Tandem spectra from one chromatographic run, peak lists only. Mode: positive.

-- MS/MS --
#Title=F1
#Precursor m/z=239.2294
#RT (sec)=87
mz & relative abundance \\
163.0738 & 100 \\
105.0323 & 54 \\
121.0638 & 19 \\
164.0775 & 14 \\
109.1012 & 13 \\
173.0938 & 11 \\
161.1352 & 9 \\
195.0471 & 9 \\
105.0679 & 8 \\
107.0849 & 8 \\
213.9197 & 8 \\
138.1310 & 8 \\
166.0634 & 8 \\
219.1006 & 8 \\
237.1259 & 8 \\
111.0840 & 8 \\
123.1174 & 7 \\
181.1562 & 7 \\
219.2095 & 7 \\
147.0806 & 7 \\
157.1201 & 7 \\
165.1568 & 7 \\
139.9854 & 7 \\
95.0857 & 6 \\
97.0254 & 6 \\
137.1327 & 6 \\
169.9365 & 6 \\
127.0709 & 6 \\
135.0774 & 6 \\
166.0813 & 6 \\
171.9197 & 6 \\
173.0085 & 6 \\
180.0639 & 6 \\
181.0791 & 6 \\
183.0616 & 6 \\
199.1137 & 6 \\

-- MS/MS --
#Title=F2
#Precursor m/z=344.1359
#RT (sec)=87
mz & relative abundance \\
163.0749 & 100 \\
105.0313 & 40 \\
164.0753 & 15 \\
301.1456 & 12 \\
339.6846 & 8 \\
179.9545 & 8 \\
121.0634 & 7 \\
193.1829 & 7 \\
106.0382 & 7 \\
165.0813 & 7 \\
171.0761 & 6 \\
145.1005 & 6 \\
264.0567 & 6 \\
106.0054 & 5 \\
183.0992 & 5 \\
185.0764 & 5 \\
187.1106 & 5 \\
191.0033 & 5 \\
251.1029 & 5 \\
95.0479 & 5 \\
109.0961 & 5 \\
141.0885 & 5 \\
156.1347 & 5 \\
326.0825 & 5 \\
327.2036 & 5 \\

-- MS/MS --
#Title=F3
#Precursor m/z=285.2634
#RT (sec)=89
mz & relative abundance \\
243.2327 & 100 \\
139.1104 & 70 \\
247.2384 & 68 \\
107.0859 & 56 \\
223.2003 & 56 \\
153.1262 & 46 \\
228.0962 & 45 \\
261.2470 & 41 \\
173.1526 & 38 \\
257.2520 & 38 \\
258.2447 & 38 \\
97.0986 & 37 \\
131.0050 & 37 \\
145.1192 & 37 \\
165.0886 & 35 \\
113.0625 & 34 \\
121.1006 & 34 \\
169.1469 & 34 \\
111.0769 & 32 \\
127.1113 & 32 \\
137.0558 & 32 \\
103.0800 & 31 \\
111.1165 & 31 \\
140.1172 & 31 \\
143.1100 & 31 \\
167.1000 & 31 \\
217.0190 & 31 \\
233.1504 & 31 \\
250.9013 & 31 \\
251.1155 & 31 \\
263.0787 & 31 \\
132.9693 & 30 \\
166.1658 & 30 \\
175.9998 & 30 \\
187.1742 & 30 \\
199.1670 & 30 \\

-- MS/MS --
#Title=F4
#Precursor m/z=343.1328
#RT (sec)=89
mz & relative abundance \\
163.0741 & 100 \\
105.0319 & 38 \\
164.0751 & 17 \\
183.1046 & 9 \\
326.1219 & 6 \\
314.0006 & 6 \\
148.0829 & 6 \\
164.9660 & 6 \\
143.1077 & 5 \\
269.0293 & 5 \\
193.1636 & 5 \\
247.0646 & 5 \\
341.1995 & 5 \\
263.0335 & 5 \\

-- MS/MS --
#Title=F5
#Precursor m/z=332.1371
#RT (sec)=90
mz & relative abundance \\
149.0580 & 100 \\
105.0334 & 25 \\
150.0622 & 11 \\
135.1145 & 4 \\
184.0851 & 4 \\
175.0068 & 4 \\
254.9293 & 4 \\
167.0666 & 3 \\
256.0766 & 3 \\
186.0324 & 3 \\
254.8849 & 3 \\
308.8990 & 3 \\
116.0543 & 3 \\
289.2924 & 3 \\
106.0369 & 3 \\
243.0248 & 3 \\
248.8584 & 3 \\
257.0670 & 3 \\
330.2385 & 3 \\
330.3361 & 3 \\

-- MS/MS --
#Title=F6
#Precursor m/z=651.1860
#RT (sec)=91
mz & relative abundance \\
337.1035 & 100 \\
338.1062 & 34 \\
365.1299 & 16 \\
233.0805 & 11 \\
366.1296 & 7 \\
550.5991 & 6 \\
337.1826 & 6 \\
195.1026 & 6 \\
319.1084 & 6 \\
264.0340 & 6 \\
487.1530 & 6 \\
149.0655 & 5 \\
392.9843 & 5 \\
203.0521 & 5 \\
384.8915 & 5 \\
318.1289 & 5 \\
421.2411 & 5 \\
339.1002 & 5 \\

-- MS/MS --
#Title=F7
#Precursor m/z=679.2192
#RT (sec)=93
mz & relative abundance \\
365.1332 & 100 \\
337.1019 & 30 \\
366.1397 & 28 \\
338.1051 & 20 \\
614.4484 & 8 \\
163.0742 & 8 \\
367.1441 & 6 \\
274.0352 & 5 \\
511.1554 & 5 \\
315.1255 & 5 \\
341.2325 & 5 \\
411.3879 & 5 \\
507.0866 & 5 \\
588.0853 & 5 \\
588.3746 & 5 \\
339.2668 & 5 \\
469.1167 & 5 \\
631.4437 & 5 \\
337.0476 & 4 \\
479.5085 & 4 \\

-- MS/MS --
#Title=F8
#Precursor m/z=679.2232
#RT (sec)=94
mz & relative abundance \\
365.1346 & 100 \\
337.1022 & 67 \\
366.1354 & 26 \\
338.1067 & 26 \\
381.1019 & 9 \\
243.0528 & 6 \\
150.0613 & 6 \\
637.4681 & 5 \\
366.1782 & 5 \\
301.8671 & 5 \\
613.4238 & 5 \\
159.0774 & 5 \\
367.1353 & 5 \\
467.2111 & 5 \\
164.9992 & 4 \\
167.0795 & 4 \\
205.0088 & 4 \\
299.0584 & 4 \\
338.3849 & 4 \\

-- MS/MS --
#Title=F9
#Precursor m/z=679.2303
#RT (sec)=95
mz & relative abundance \\
365.1340 & 100 \\
337.1016 & 67 \\
366.1385 & 33 \\
338.1062 & 25 \\
344.1560 & 8 \\
407.0120 & 7 \\
163.0772 & 7 \\
454.9417 & 7 \\
604.8854 & 7 \\
203.0634 & 7 \\
215.0639 & 7 \\
446.9538 & 7 \\
128.9604 & 6 \\
622.0859 & 6 \\
164.0748 & 6 \\
349.9027 & 6 \\
357.0421 & 6 \\
517.0561 & 6 \\
149.0555 & 5 \\
367.1442 & 4 \\

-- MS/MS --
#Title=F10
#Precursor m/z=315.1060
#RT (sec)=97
mz & relative abundance \\
149.0578 & 100 \\
105.0326 & 27 \\
150.0623 & 10 \\
193.0807 & 6 \\
272.2639 & 6 \\
166.1120 & 4 \\
177.0895 & 4 \\
273.0520 & 4 \\
160.9939 & 4 \\
220.9910 & 4 \\
313.2715 & 4 \\
106.0382 & 3 \\
117.0559 & 3 \\
130.9777 & 3 \\
141.0908 & 3 \\
151.0688 & 3 \\
210.9726 & 3 \\
281.0436 & 3 \\
312.2522 & 3 \\
313.1592 & 3 \\
313.3070 & 3 \\
275.0630 & 3 \\
280.1378 & 3 \\
293.9063 & 3 \\
297.0299 & 3 \\

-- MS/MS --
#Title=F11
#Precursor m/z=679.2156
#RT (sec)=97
mz & relative abundance \\
365.1356 & 100 \\
337.1026 & 52 \\
366.1369 & 22 \\
338.1069 & 19 \\
215.0145 & 8 \\
148.9819 & 6 \\
182.0010 & 6 \\
149.0609 & 5 \\
211.0853 & 5 \\
259.0472 & 5 \\
310.8835 & 5 \\
345.1662 & 5 \\
163.0768 & 4 \\
198.0154 & 4 \\
312.9060 & 4 \\
418.1051 & 4 \\
577.4546 & 4 \\
580.5546 & 4 \\
623.0735 & 4 \\
105.0333 & 4 \\
248.9024 & 4 \\
517.1649 & 4 \\
497.2682 & 4 \\
569.2141 & 4 \\
344.1497 & 3 \\
367.1408 & 3 \\

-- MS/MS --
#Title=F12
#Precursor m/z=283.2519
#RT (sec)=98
mz & relative abundance \\
265.2477 & 100 \\
243.2280 & 67 \\
198.1162 & 40 \\
249.2381 & 40 \\
116.9613 & 38 \\
149.1324 & 36 \\
191.1764 & 35 \\
191.9800 & 35 \\
199.1642 & 35 \\
273.0981 & 35 \\
122.0717 & 33 \\
149.0256 & 33 \\
266.2510 & 33 \\
97.0607 & 32 \\
115.0754 & 32 \\
255.2279 & 32 \\
149.0547 & 31 \\
170.9201 & 31 \\
227.2023 & 31 \\
281.1870 & 31 \\
93.0696 & 29 \\
157.1198 & 29 \\
160.9838 & 29 \\
173.1497 & 29 \\
213.1818 & 29 \\
219.2153 & 29 \\
261.0446 & 29 \\
119.0917 & 28 \\
125.0952 & 28 \\
175.9761 & 28 \\
193.0558 & 28 \\
207.1751 & 28 \\
241.2059 & 28 \\
247.2438 & 28 \\
153.1260 & 26 \\
154.9297 & 26 \\

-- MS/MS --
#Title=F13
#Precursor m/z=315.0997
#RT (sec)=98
mz & relative abundance \\
149.0589 & 100 \\
105.0333 & 21 \\
150.0626 & 14 \\
151.0638 & 5 \\
170.0582 & 3 \\
258.0433 & 3 \\
106.0314 & 3 \\
109.0990 & 3 \\
116.0501 & 3 \\
122.1024 & 3 \\
209.1111 & 3 \\
290.7347 & 3 \\
296.2969 & 3 \\
116.0671 & 3 \\
151.0394 & 3 \\
177.0895 & 3 \\
274.9112 & 3 \\
285.0708 & 3 \\
173.1313 & 2 \\
223.1418 & 2 \\
292.9832 & 2 \\
300.1939 & 2 \\
313.3065 & 2 \\
230.2058 & 2 \\
297.1463 & 2 \\

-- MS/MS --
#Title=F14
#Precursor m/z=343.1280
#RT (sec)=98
mz & relative abundance \\
163.0730 & 100 \\
105.0324 & 64 \\
164.0767 & 25 \\
310.3332 & 8 \\
193.1441 & 7 \\
221.1476 & 7 \\
106.0365 & 6 \\
183.0211 & 6 \\
213.0917 & 6 \\
165.0799 & 6 \\
297.0674 & 6 \\
325.3036 & 6 \\
113.0603 & 6 \\
176.9797 & 6 \\
291.0738 & 6 \\
150.9881 & 5 \\
219.0857 & 5 \\
295.2131 & 5 \\
341.1920 & 5 \\
166.0863 & 5 \\
183.1045 & 5 \\
198.0013 & 5 \\
248.0686 & 5 \\
301.1420 & 5 \\

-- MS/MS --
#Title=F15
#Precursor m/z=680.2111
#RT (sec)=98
mz & relative abundance \\
365.1328 & 100 \\
337.1023 & 54 \\
366.1381 & 11 \\
367.1354 & 9 \\
338.1109 & 6 \\
584.4266 & 5 \\
418.9672 & 5 \\
165.0119 & 5 \\
337.2191 & 5 \\
565.8841 & 5 \\
252.0740 & 4 \\
441.2975 & 4 \\
261.1025 & 4 \\
365.0569 & 3 \\

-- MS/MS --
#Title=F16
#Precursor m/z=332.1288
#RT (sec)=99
mz & relative abundance \\
149.0580 & 100 \\
105.0319 & 20 \\
150.0615 & 12 \\
106.0360 & 5 \\
151.0627 & 4 \\
131.9761 & 3 \\
315.1324 & 3 \\
172.0969 & 2 \\
227.0283 & 2 \\
273.0420 & 2 \\
290.0435 & 2 \\
215.0639 & 2 \\
243.9834 & 2 \\
279.2133 & 2 \\
268.0941 & 2 \\
295.2540 & 2 \\
311.0481 & 2 \\
109.1001 & 2 \\
129.0530 & 2 \\
235.1673 & 2 \\
295.1925 & 2 \\

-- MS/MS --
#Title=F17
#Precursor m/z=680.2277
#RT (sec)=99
mz & relative abundance \\
365.1320 & 100 \\
337.1022 & 61 \\
366.1388 & 27 \\
338.1072 & 14 \\
367.1476 & 11 \\
555.0631 & 8 \\
161.0165 & 6 \\
233.0804 & 6 \\
364.1814 & 6 \\
411.8798 & 6 \\
638.3466 & 6 \\
663.4330 & 6 \\
534.3182 & 5 \\
331.2110 & 5 \\
523.3182 & 5 \\
163.0730 & 5 \\

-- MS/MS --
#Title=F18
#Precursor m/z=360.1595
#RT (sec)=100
mz & relative abundance \\
163.0736 & 100 \\
105.0325 & 26 \\
164.0757 & 11 \\
116.0533 & 5 \\
358.2302 & 3 \\
150.0271 & 3 \\
124.0456 & 3 \\
120.0526 & 3 \\
290.1756 & 3 \\
313.2012 & 3 \\
192.0267 & 3 \\
312.1501 & 3 \\
106.0365 & 2 \\
143.1076 & 2 \\
187.1649 & 2 \\
294.0016 & 2 \\
344.1953 & 2 \\

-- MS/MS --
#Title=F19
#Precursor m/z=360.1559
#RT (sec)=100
mz & relative abundance \\
163.0736 & 100 \\
105.0321 & 34 \\
164.0749 & 17 \\
116.0513 & 9 \\
319.0728 & 5 \\
321.1395 & 5 \\
280.8435 & 3 \\
106.0337 & 3 \\
342.2689 & 3 \\
201.9543 & 3 \\
341.2212 & 3 \\
154.9345 & 3 \\
260.0945 & 3 \\
312.0342 & 3 \\
319.1758 & 3 \\
331.2070 & 3 \\
342.0960 & 3 \\
267.2640 & 2 \\

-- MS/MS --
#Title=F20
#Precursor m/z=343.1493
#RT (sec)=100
mz & relative abundance \\
163.0739 & 100 \\
105.0326 & 34 \\
164.0779 & 13 \\
156.0725 & 11 \\
201.0794 & 8 \\
325.0742 & 7 \\
219.1034 & 7 \\
152.0183 & 7 \\
130.9753 & 6 \\
195.0303 & 6 \\
298.1856 & 6 \\
144.0891 & 6 \\
249.0967 & 6 \\
283.0301 & 6 \\
305.2442 & 5 \\
341.3205 & 5 \\
209.1456 & 5 \\
249.1532 & 5 \\
106.0352 & 4 \\

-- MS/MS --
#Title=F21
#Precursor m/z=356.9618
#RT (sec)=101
mz & relative abundance \\
163.0727 & 100 \\
105.0319 & 28 \\
291.0412 & 22 \\
237.9285 & 10 \\
355.2779 & 9 \\
355.0575 & 8 \\
291.3181 & 8 \\
301.0109 & 8 \\
352.8954 & 6 \\
319.1687 & 6 \\
340.2085 & 6 \\
255.0435 & 6 \\
280.9535 & 6 \\
337.9095 & 6 \\
248.2471 & 5 \\
333.1734 & 5 \\
109.0046 & 5 \\
119.9154 & 5 \\
202.9529 & 5 \\
354.3760 & 5 \\
295.1885 & 4 \\
292.0567 & 4 \\
293.0397 & 4 \\

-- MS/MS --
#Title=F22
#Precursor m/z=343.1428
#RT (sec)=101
mz & relative abundance \\
163.0732 & 100 \\
105.0321 & 20 \\
164.0753 & 12 \\
301.1143 & 4 \\
218.0569 & 4 \\
106.0365 & 4 \\
214.0417 & 4 \\
301.1404 & 4 \\
326.0139 & 4 \\
152.0134 & 4 \\
221.1150 & 4 \\
276.9157 & 4 \\
291.1857 & 4 \\
121.0655 & 3 \\
227.1272 & 3 \\
251.2381 & 3 \\
322.0450 & 3 \\
339.0543 & 3 \\
171.0968 & 3 \\
247.0831 & 3 \\
283.0301 & 3 \\
294.9534 & 3 \\
305.1573 & 3 \\
179.0061 & 3 \\
199.1612 & 3 \\
303.0978 & 3 \\

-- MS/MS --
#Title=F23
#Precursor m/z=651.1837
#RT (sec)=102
mz & relative abundance \\
337.1027 & 100 \\
338.1037 & 28 \\
150.0587 & 11 \\
339.1082 & 9 \\
317.1295 & 8 \\
315.1217 & 6 \\
519.0878 & 6 \\
609.4216 & 6 \\
415.0816 & 6 \\
335.9679 & 5 \\
547.1519 & 5 \\
573.7050 & 5 \\
110.9729 & 5 \\
337.1735 & 5 \\
561.1737 & 5 \\
649.1768 & 5 \\
311.2532 & 5 \\
365.1201 & 5 \\

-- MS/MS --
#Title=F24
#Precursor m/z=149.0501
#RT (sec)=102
mz & relative abundance \\
105.0325 & 100 \\
136.0489 & 15 \\
132.0035 & 12 \\
147.0467 & 11 \\
131.9624 & 11 \\
93.0657 & 10 \\
104.0656 & 10 \\
107.9609 & 9 \\
121.0268 & 7 \\

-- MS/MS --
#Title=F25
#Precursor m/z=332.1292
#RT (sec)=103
mz & relative abundance \\
149.0585 & 100 \\
105.0319 & 27 \\
150.0624 & 14 \\
96.0798 & 3 \\
131.0891 & 3 \\
191.1820 & 3 \\
221.0825 & 3 \\
330.1950 & 3 \\
271.2086 & 3 \\
284.1684 & 3 \\
267.0260 & 2 \\

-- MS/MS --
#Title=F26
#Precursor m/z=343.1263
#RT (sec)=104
mz & relative abundance \\
163.0733 & 100 \\
105.0318 & 83 \\
164.0798 & 11 \\
212.1032 & 7 \\
211.0506 & 7 \\
283.0202 & 7 \\
341.0232 & 7 \\
298.0896 & 6 \\
320.8653 & 6 \\
106.0345 & 6 \\
276.9556 & 6 \\
130.9845 & 6 \\
171.9718 & 5 \\
341.2597 & 5 \\
163.0462 & 5 \\
261.2662 & 5 \\
283.2611 & 5 \\

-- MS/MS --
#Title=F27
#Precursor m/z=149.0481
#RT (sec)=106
mz & relative abundance \\
105.0325 & 100 \\
132.0539 & 17 \\
113.0181 & 16 \\
116.0094 & 15 \\
107.0463 & 14 \\
133.0748 & 14 \\
128.9514 & 13 \\
107.0352 & 12 \\
147.1095 & 12 \\

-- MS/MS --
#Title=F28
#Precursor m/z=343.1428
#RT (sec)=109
mz & relative abundance \\
163.0730 & 100 \\
105.0325 & 41 \\
164.0776 & 14 \\
315.1679 & 8 \\
283.0337 & 7 \\
181.1567 & 6 \\
224.1172 & 6 \\
305.0535 & 6 \\
99.0095 & 6 \\
125.0597 & 6 \\
106.0359 & 6 \\
182.0542 & 5 \\
318.3029 & 5 \\
156.0715 & 5 \\
187.0127 & 5 \\

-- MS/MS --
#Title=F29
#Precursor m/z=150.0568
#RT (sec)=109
mz & relative abundance \\
105.0326 & 100 \\
133.0955 & 32 \\

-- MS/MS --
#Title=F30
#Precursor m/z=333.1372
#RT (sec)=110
mz & relative abundance \\
149.0581 & 100 \\
105.0322 & 23 \\
150.0615 & 15 \\
331.2125 & 7 \\
313.2020 & 4 \\
173.1131 & 4 \\
251.0809 & 4 \\
239.1385 & 3 \\
95.0809 & 3 \\
104.8826 & 3 \\
196.9399 & 3 \\
283.1542 & 3 \\
133.0840 & 3 \\
331.1752 & 3 \\

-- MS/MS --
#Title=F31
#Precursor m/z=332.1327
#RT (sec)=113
mz & relative abundance \\
149.0584 & 100 \\
105.0322 & 28 \\
150.0601 & 16 \\
151.0660 & 6 \\
271.8085 & 3 \\
291.7122 & 3 \\
275.0797 & 3 \\
295.1622 & 3 \\
148.8582 & 3 \\
230.1428 & 3 \\
256.0514 & 3 \\
273.1311 & 3 \\
135.8877 & 3 \\
167.0667 & 3 \\
289.0730 & 3 \\
313.1911 & 3 \\
137.0583 & 3 \\
151.0872 & 3 \\
197.0823 & 3 \\
253.0918 & 3 \\
271.1992 & 3 \\
277.0419 & 3 \\
289.0189 & 3 \\
293.0381 & 3 \\
314.2405 & 3 \\
191.1848 & 3 \\
269.0426 & 3 \\
106.0331 & 2 \\

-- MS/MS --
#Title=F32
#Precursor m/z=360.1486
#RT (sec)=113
mz & relative abundance \\
163.0736 & 100 \\
105.0325 & 29 \\
164.0773 & 16 \\
106.0360 & 5 \\
171.0997 & 4 \\
118.0570 & 4 \\
126.0980 & 3 \\
178.0845 & 3 \\
307.1058 & 3 \\
310.2040 & 3 \\
342.0193 & 3 \\
294.1452 & 3 \\
288.8837 & 2 \\
215.0146 & 2 \\
243.1367 & 2 \\
273.1048 & 2 \\
307.1860 & 2 \\
116.0512 & 2 \\
165.0774 & 2 \\

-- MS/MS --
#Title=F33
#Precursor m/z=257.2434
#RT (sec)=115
mz & relative abundance \\
257.2453 & 100 \\
105.0340 & 17 \\
239.1270 & 11 \\
215.1984 & 8 \\
163.0717 & 7 \\
209.0539 & 7 \\
225.0380 & 7 \\
117.0934 & 5 \\
123.1153 & 5 \\
240.1358 & 5 \\
221.1213 & 5 \\
237.2219 & 5 \\
106.0342 & 5 \\
163.0312 & 5 \\
189.1122 & 5 \\
224.1531 & 5 \\
232.0439 & 5 \\
185.1551 & 4 \\
195.1695 & 4 \\
219.2095 & 4 \\
233.2083 & 4 \\
173.0531 & 4 \\
95.0848 & 4 \\
196.9009 & 4 \\
223.0943 & 4 \\
238.0669 & 4 \\
255.0801 & 4 \\
255.1138 & 4 \\
101.1397 & 4 \\
111.1146 & 4 \\
198.0968 & 4 \\
199.0858 & 4 \\
213.9286 & 4 \\
221.1538 & 4 \\
235.9885 & 4 \\
238.2280 & 4 \\

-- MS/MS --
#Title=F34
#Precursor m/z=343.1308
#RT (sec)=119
mz & relative abundance \\
163.0733 & 100 \\
105.0319 & 42 \\
164.0780 & 14 \\
289.2217 & 6 \\
125.0664 & 5 \\
247.1116 & 5 \\
127.0956 & 5 \\
165.0760 & 5 \\
181.0899 & 5 \\
241.0887 & 5 \\
326.0180 & 5 \\
106.0358 & 5 \\
340.0586 & 5 \\
107.0417 & 5 \\
128.9763 & 5 \\
325.0889 & 5 \\
129.1028 & 4 \\
161.0521 & 4 \\
283.1391 & 4 \\
305.0501 & 4 \\
307.1825 & 4 \\
326.1724 & 4 \\
136.0453 & 4 \\
256.0355 & 4 \\
268.0619 & 4 \\
283.9510 & 4 \\
291.0369 & 4 \\
160.9890 & 4 \\

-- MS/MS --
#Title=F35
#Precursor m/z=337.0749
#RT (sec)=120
mz & relative abundance \\
257.2433 & 100 \\
102.0554 & 64 \\
228.9979 & 53 \\
233.0836 & 53 \\
286.0184 & 53 \\
303.2990 & 53 \\
311.0589 & 53 \\
95.0824 & 51 \\
252.0111 & 51 \\
159.0975 & 49 \\
187.1623 & 49 \\
294.2269 & 49 \\
149.0585 & 45 \\
194.9389 & 45 \\
202.1608 & 45 \\
209.1372 & 45 \\
258.2447 & 45 \\
319.0695 & 45 \\
332.9540 & 43 \\
150.0601 & 40 \\
267.1544 & 40 \\
313.2050 & 40 \\

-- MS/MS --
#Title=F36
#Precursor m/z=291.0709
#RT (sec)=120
mz & relative abundance \\
139.0372 & 100 \\
123.0431 & 69 \\
165.0524 & 46 \\
124.0467 & 20 \\
140.0359 & 20 \\
207.0622 & 18 \\
147.0395 & 17 \\
249.0751 & 14 \\
127.0380 & 13 \\
151.0352 & 12 \\
221.1152 & 9 \\
205.0352 & 8 \\
205.9949 & 8 \\
207.1150 & 8 \\
232.8985 & 8 \\
237.0768 & 8 \\
105.0414 & 8 \\
169.0822 & 8 \\
263.0827 & 8 \\
103.0520 & 7 \\
195.1721 & 7 \\
238.0544 & 7 \\
257.1308 & 7 \\
161.0653 & 7 \\
224.8946 & 7 \\
227.9491 & 7 \\
232.0800 & 7 \\
138.8375 & 7 \\
156.1124 & 7 \\
163.0717 & 7 \\
172.0605 & 7 \\
189.1203 & 7 \\
197.1966 & 7 \\
267.0146 & 7 \\
91.0495 & 6 \\
135.0453 & 6 \\

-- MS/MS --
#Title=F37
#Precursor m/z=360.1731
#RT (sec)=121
mz & relative abundance \\
163.0737 & 100 \\
105.0321 & 25 \\
164.0749 & 12 \\
358.2088 & 4 \\
106.0402 & 3 \\
144.0940 & 3 \\
207.0321 & 3 \\
207.0635 & 3 \\
345.0924 & 3 \\
140.9822 & 3 \\
169.1029 & 3 \\
208.0919 & 3 \\
259.0536 & 3 \\
319.0872 & 3 \\
345.1546 & 3 \\
117.0524 & 2 \\
347.9124 & 2 \\
313.1487 & 2 \\
163.0477 & 2 \\

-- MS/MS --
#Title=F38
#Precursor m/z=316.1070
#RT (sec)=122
mz & relative abundance \\
149.0577 & 100 \\
105.0322 & 44 \\
150.0603 & 12 \\
179.0941 & 8 \\
279.0840 & 7 \\
314.1558 & 6 \\
200.1007 & 6 \\
292.0722 & 6 \\
297.0369 & 6 \\
123.0424 & 5 \\
106.0341 & 5 \\
257.2552 & 5 \\
264.0891 & 5 \\
272.0848 & 5 \\
277.0616 & 5 \\
182.0918 & 5 \\

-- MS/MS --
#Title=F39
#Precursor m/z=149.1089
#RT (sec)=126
mz & relative abundance \\
105.0329 & 100 \\
137.0372 & 16 \\
131.9762 & 14 \\
116.0500 & 14 \\
124.1165 & 14 \\
105.0659 & 12 \\
105.9952 & 12 \\
106.0343 & 12 \\
110.9688 & 12 \\
113.9627 & 12 \\
109.0649 & 12 \\
132.0036 & 12 \\
131.0847 & 11 \\

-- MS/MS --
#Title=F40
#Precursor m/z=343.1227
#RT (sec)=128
mz & relative abundance \\
163.0746 & 100 \\
105.0332 & 31 \\
164.0796 & 12 \\
341.2695 & 10 \\
137.0582 & 7 \\
323.0201 & 6 \\
163.1085 & 6 \\
343.1194 & 6 \\
195.1027 & 6 \\
199.1221 & 6 \\
106.0348 & 6 \\
108.0416 & 6 \\
110.9730 & 6 \\
114.0901 & 6 \\
193.1553 & 5 \\
211.1604 & 5 \\
197.1296 & 5 \\
221.0354 & 5 \\
287.0583 & 5 \\
341.1991 & 5 \\
154.0648 & 5 \\
182.0489 & 5 \\
213.0686 & 5 \\
341.1152 & 5 \\
171.0424 & 5 \\
181.0523 & 5 \\
192.9896 & 5 \\
299.0482 & 5 \\

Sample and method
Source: Homo sapiens
MS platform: maXis
Study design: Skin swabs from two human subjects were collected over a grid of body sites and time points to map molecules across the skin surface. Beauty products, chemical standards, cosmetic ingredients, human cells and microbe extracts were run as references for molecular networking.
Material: skin swab
Title: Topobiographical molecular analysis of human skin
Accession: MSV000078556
